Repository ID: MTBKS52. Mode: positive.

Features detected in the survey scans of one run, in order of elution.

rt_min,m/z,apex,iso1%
1.93,170.041,5.1e1,-
1.93,189.121,2.6e1,-
1.94,169.012,2.2e1,-
1.94,145.010,2.1e1,-
1.95,158.961,5.3e1,-
1.98,260.155,3.7e1,-
1.99,247.130,2.5e1,-
2.00,322.096,1.1e1,-
2.00,130.966,3.7e1,-
2.00,114.972,1.2e1,-
2.02,128.952,3.8e1,-
2.02,145.928,1.1e1,-
2.04,116.072,2.7e1,-
2.05,116.067,2.5e1,-
2.05,193.127,1.5e1,-
2.06,186.073,1.6e1,-
2.09,308.084,1.6e1,-
2.10,322.082,1.4e1,-
2.10,260.165,1.1e1,-
2.11,241.156,3.6e1,-
2.11,221.086,9.1e0,-
2.12,184.057,4.1e1,-
2.12,141.960,4.1e1,-
2.13,114.972,1.4e1,-
2.17,113.963,4.4e1,-
2.17,186.955,2.4e1,-
2.17,123.041,1.4e1,-
2.18,114.968,1.3e1,-
2.18,203.134,1.2e1,-
2.20,141.957,4.7e1,-
2.21,568.129,3.4e1,-
2.22,117.930,9.1e0,-
2.22,113.961,4.7e1,-
2.22,130.965,3.9e1,-
2.22,173.080,1.7e1,-
2.24,269.104,2.6e1,-
2.25,145.049,9.1e0,-
2.28,209.041,1.4e1,-
2.30,181.065,3.1e1,-
2.31,141.057,1.7e1,-
2.32,130.966,4.3e1,-
2.33,186.959,2.4e1,-
2.33,145.930,1.6e1,-
2.33,111.020,1.5e1,-
2.34,286.141,1.5e1,-
2.37,179.046,1.6e1,-
2.37,158.004,1.5e1,-
2.37,325.085,1.4e1,-
2.39,217.155,5.2e1,-
2.39,243.049,2.0e1,-
2.43,321.095,4.3e1,-
2.43,337.064,9.8e0,-
2.44,117.933,1.2e1,-
2.46,138.058,9.1e0,-
2.48,247.128,5.6e1,-
2.48,432.250,9.6e0,-
2.48,115.962,9.1e0,-
2.50,116.067,1.2e1,-
2.50,112.013,1.2e1,-
2.51,279.094,2.5e1,-
2.51,245.985,1.4e1,-
2.52,189.955,4.8e1,-
2.52,171.027,4.0e1,-
2.53,161.964,1.4e1,-
2.55,130.968,2.7e1,-
2.55,131.049,6.4e1,-
2.55,103.051,2.8e1,-
2.59,379.157,3.3e1,-
2.60,130.964,5.0e1,-
2.60,179.070,4.8e1,-
2.61,368.099,6.2e1,-
2.61,434.155,3.1e1,36
2.61,159.962,1.1e1,-
2.61,111.986,1.1e1,-
2.63,114.970,1.5e1,-
2.64,215.138,1.0e1,-
2.65,422.155,1.6e1,-
2.65,137.024,1.5e1,-
2.66,370.000,5.0e1,-
2.66,157.998,1.9e1,-
2.66,117.101,1.6e1,-
2.66,195.121,5.5e1,-
2.66,261.045,3.3e1,-
2.67,282.157,2.0e1,-
2.67,249.124,1.9e1,-
2.70,115.965,1.0e1,-
2.71,111.980,1.1e1,-
2.71,202.108,4.9e1,-
2.73,111.021,1.9e1,-
2.75,113.964,5.0e1,-
2.77,158.081,1.8e1,-
2.77,145.925,1.1e1,-
2.79,111.019,2.6e1,-
2.85,130.962,4.6e1,-
2.85,128.953,3.5e1,-
2.86,132.101,2.6e1,-
2.89,157.081,1.2e1,-
2.92,363.159,5.0e1,-
2.93,335.115,4.2e1,-
2.93,229.156,1.8e1,-
2.94,135.099,3.4e1,-
2.96,158.004,1.3e1,-
2.98,141.956,3.6e1,-
2.98,235.061,1.4e1,-
3.00,128.951,5.0e1,12
3.01,186.956,3.3e1,-
3.02,130.967,4.2e1,-
3.04,113.963,5.4e1,-
3.04,240.156,1.2e1,-
3.04,136.060,2.5e1,-
3.04,157.997,1.1e1,-
3.04,110.011,1.0e1,-
3.05,112.958,1.2e1,-
3.06,584.190,1.6e1,-
3.07,206.040,1.9e1,-
3.09,231.171,6.1e1,-
3.12,379.135,1.7e1,-
3.13,157.082,5.2e1,-
3.15,186.955,3.1e1,-
3.16,186.959,3.1e1,-
3.18,288.191,1.6e1,-
3.18,110.018,9.1e0,-
3.19,209.090,1.5e1,-
3.20,159.097,1.8e1,-
3.20,102.015,1.0e1,-
3.25,166.086,1.6e1,-
3.25,302.125,1.5e1,-
3.26,112.012,1.2e1,-
3.26,112.960,1.7e1,-
3.29,141.961,4.2e1,-
3.29,360.222,2.0e1,-
3.31,374.219,1.6e1,-
3.31,157.997,1.6e1,-
3.31,249.075,1.0e1,-
3.32,128.949,4.3e1,-
3.34,186.956,3.1e1,-
3.35,265.151,2.2e1,-
3.36,111.982,1.1e1,-
3.36,115.961,1.1e1,-
3.37,730.154,6.6e1,-
3.37,731.171,2.3e1,-
3.38,114.094,1.6e1,-
3.39,158.002,1.4e1,-
3.41,568.118,4.5e1,-
3.41,275.892,9.1e0,-
3.42,339.107,1.6e1,-
3.43,147.045,2.0e1,-
3.43,169.975,1.1e1,-
3.45,115.965,1.2e1,-
3.46,112.019,1.1e1,-
3.46,117.942,1.1e1,-
3.46,100.508,1.0e1,-
3.47,186.960,3.7e1,-
3.48,197.079,2.3e1,-
3.52,130.966,4.7e1,-
3.52,754.158,1.0e1,-
3.53,113.964,5.7e1,-
3.53,110.015,1.2e1,-
3.53,117.930,1.1e1,-
3.53,159.966,9.8e0,-
3.55,111.020,2.2e1,-
3.56,127.074,3.8e1,-
3.56,595.297,1.5e1,-
3.61,680.063,3.5e1,-
3.61,171.987,1.2e1,-
3.62,436.171,4.6e1,-
3.62,579.131,4.3e1,-
3.62,338.539,2.7e1,-
3.63,141.958,3.5e1,-
3.64,128.951,4.7e1,-
3.64,157.998,1.3e1,-
3.66,114.973,1.4e1,-
3.67,444.206,3.6e1,-
3.68,369.110,1.1e1,-
3.69,449.111,6.4e1,-
3.69,112.015,1.5e1,-
3.70,147.042,4.6e1,-
3.70,186.953,3.2e1,-
3.70,186.958,3.1e1,-
3.71,773.208,2.3e1,-
3.71,111.977,1.4e1,-
3.72,401.156,6.3e1,-
3.72,128.948,4.3e1,-
3.73,437.196,4.9e1,-
3.75,113.962,6.3e1,-
3.75,128.953,5.0e1,-
3.75,141.959,3.1e1,-
3.75,145.930,2.0e1,-
3.76,115.968,1.3e1,-
3.76,100.508,1.0e1,-
3.77,727.182,1.5e1,-
3.80,159.103,1.2e1,-
3.81,293.116,3.5e1,-
3.81,1217.201,1.4e1,-
3.81,683.065,1.3e1,-
3.81,579.140,4.9e1,-
3.81,597.138,3.2e1,-
3.81,675.085,1.8e1,-
3.81,159.964,1.0e1,-
3.83,111.984,1.5e1,-
3.84,207.067,3.0e1,-
3.84,177.057,1.7e1,-
3.85,128.953,3.6e1,-
3.85,338.551,1.7e1,-
3.85,263.136,1.4e1,-
3.85,110.018,1.3e1,-
3.86,473.250,2.2e1,-
3.86,634.052,5.7e1,-
3.86,579.130,5.0e1,-
3.86,608.603,3.4e1,-
3.86,407.173,1.8e1,-
3.86,112.012,1.5e1,-
3.87,1198.202,3.4e1,-
3.88,1145.290,6.7e1,-
3.89,548.138,4.4e1,-
3.89,614.153,2.2e1,-
3.90,592.094,4.2e1,-
3.91,725.061,2.1e1,-
3.92,100.509,1.1e1,-
3.93,209.153,5.3e1,-
3.93,634.136,3.9e1,-
3.93,128.948,2.8e1,-
3.93,649.121,2.3e1,-
3.93,1243.265,2.1e1,-
3.93,664.556,1.3e1,-
3.93,1886.393,1.1e1,-
3.95,609.134,5.6e1,-
3.95,626.163,1.1e1,-
3.96,112.017,1.2e1,-
3.97,787.193,4.3e1,-
3.97,143.956,1.1e1,-
3.97,110.016,9.1e0,-
3.97,640.273,3.7e1,-
3.97,758.215,3.2e1,-
3.98,115.967,1.5e1,-
3.98,263.135,9.1e0,-
3.99,186.956,2.8e1,-
4.02,141.956,3.1e1,-
4.02,128.952,5.0e1,-
4.02,209.152,4.4e1,-
4.02,442.125,3.1e1,-
4.04,111.984,1.4e1,-
4.05,652.809,6.0e1,-
4.05,169.971,1.3e1,-
4.06,432.274,3.5e1,-
4.06,618.055,3.2e1,-
4.06,111.979,1.7e1,-
4.07,587.132,6.3e1,-
4.07,567.909,1.3e1,-
4.08,481.975,3.0e1,-
4.09,436.012,5.6e1,-
4.09,842.066,1.0e1,-
4.10,293.065,4.3e1,-
4.12,840.066,2.7e1,-
4.12,112.014,1.1e1,-
4.13,431.099,5.9e1,-
4.13,151.038,5.2e1,-
4.13,111.984,1.5e1,-
4.15,159.100,3.9e1,-
4.15,773.194,3.7e1,-
4.16,619.066,6.0e1,-
4.16,603.098,3.5e1,-
4.16,618.568,2.2e1,-
4.16,141.053,1.7e1,-
4.17,1183.214,6.0e1,-
4.17,1151.260,5.2e1,-
4.17,665.073,4.8e1,-
4.17,592.612,3.2e1,-
4.17,957.148,2.1e1,-
4.18,111.016,2.1e1,-
4.18,613.145,1.3e1,-
4.19,304.157,1.0e1,-
4.19,181.050,6.6e1,-
4.19,177.114,1.0e1,-
4.22,186.956,3.0e1,-
4.23,757.209,4.3e1,-
4.23,141.960,3.2e1,-
4.23,177.053,2.8e1,-
4.24,476.303,1.8e1,-
4.24,111.984,1.0e1,-
4.25,128.952,4.4e1,-
4.26,168.063,1.8e1,-
4.27,332.107,2.6e1,-
4.28,145.931,1.1e1,-
4.29,738.066,2.0e1,-
4.30,325.044,3.0e1,-
4.30,1247.251,2.5e1,-
4.31,618.144,6.7e1,52
4.33,666.202,1.3e1,-
4.35,339.076,2.8e1,-
4.35,115.966,1.2e1,-
4.35,114.968,1.0e1,-
4.36,130.964,3.8e1,-
4.36,186.956,2.6e1,-
4.37,112.012,1.4e1,-
4.39,779.171,4.3e1,-
4.39,536.232,1.8e1,-
4.40,197.083,6.1e1,-
4.40,105.033,3.6e1,-
4.41,771.211,4.4e1,-
4.41,631.484,9.1e0,-
4.42,840.099,3.4e1,-
4.42,1249.332,2.9e1,-
4.42,651.615,2.7e1,-
4.42,724.100,1.8e1,-
4.43,819.194,5.1e1,-
4.43,1412.365,5.0e1,-
4.43,1464.271,4.6e1,-
4.43,628.866,3.7e1,-
4.43,663.122,3.3e1,-
4.44,841.123,4.3e1,-
4.45,579.165,5.5e1,40
4.46,115.963,1.2e1,-
4.46,130.963,4.9e1,-
4.48,112.959,1.5e1,-
4.49,186.959,2.9e1,-
4.50,128.953,5.2e1,-
4.51,771.205,5.5e1,-
4.51,737.084,3.4e1,92
4.51,737.735,1.1e1,-
4.52,156.969,1.2e1,-
4.52,801.217,6.6e1,-
4.52,577.161,2.6e1,-
4.52,112.018,1.4e1,-
4.52,171.991,1.1e1,-
4.54,130.966,5.7e1,-
4.54,111.982,1.7e1,-
4.54,114.971,1.2e1,-
4.57,423.121,2.2e1,-
4.57,565.138,1.3e1,-
4.58,128.950,4.5e1,-
4.58,141.958,3.6e1,-
4.58,112.012,1.8e1,-
4.58,597.184,1.4e1,-
4.59,609.178,3.3e1,-
4.61,110.017,1.3e1,-
4.63,186.957,3.7e1,-
4.63,223.128,1.2e1,-
4.63,100.503,1.1e1,-
4.63,437.985,2.0e1,-
4.64,356.228,4.6e1,-
4.64,363.141,3.7e1,-
4.64,107.068,1.7e1,-
4.65,233.079,4.1e1,-
4.65,137.062,2.4e1,-
4.65,158.004,1.5e1,-
4.66,358.148,5.9e1,-
4.67,169.974,1.0e1,-
4.68,609.174,4.9e1,-
4.68,594.129,1.5e1,-
4.69,165.052,5.6e1,-
4.70,313.146,1.8e1,-
4.73,596.157,1.6e1,-
4.74,533.203,2.2e1,-
4.75,831.214,4.9e1,-
4.75,128.951,4.3e1,-
4.75,371.156,1.0e1,-
4.76,655.178,5.1e1,-
4.76,111.516,1.1e1,-
4.77,479.119,3.6e1,-
4.77,344.257,3.0e1,-
4.78,130.964,5.0e1,-
4.78,111.018,3.9e1,-
4.78,186.958,3.7e1,-
4.79,577.148,4.8e1,-
4.81,578.166,2.0e1,-
4.81,100.508,1.1e1,-
4.82,117.938,1.0e1,-
4.83,595.166,5.7e1,-
4.83,141.960,3.7e1,-
4.83,143.964,1.1e1,-
4.84,303.038,1.5e1,-
4.85,165.054,3.6e1,-
4.85,815.188,3.6e1,-
4.85,833.204,3.5e1,-
4.85,1601.428,2.5e1,-
4.86,854.139,6.4e1,-
4.86,775.993,5.0e1,-
4.86,763.183,4.5e1,-
4.86,1572.437,4.2e1,-
4.86,1625.347,3.9e1,-
4.86,1654.360,2.2e1,-
4.86,816.202,1.8e1,-
4.86,839.638,1.2e1,-
4.87,1571.406,4.6e1,-
4.87,782.656,1.9e1,-
4.87,110.021,1.0e1,-
4.88,1594.324,6.0e1,100
4.88,1564.331,3.4e1,-
4.88,796.120,2.3e1,-
4.88,1627.330,1.3e1,-
4.88,1257.252,1.2e1,-
4.89,824.612,3.2e1,-
4.89,798.672,2.2e1,-
4.90,649.067,3.6e1,-
4.90,785.169,3.6e1,-
4.90,772.655,3.2e1,-
4.90,413.064,3.5e1,-
4.92,677.176,3.6e1,-
4.92,158.005,1.9e1,-
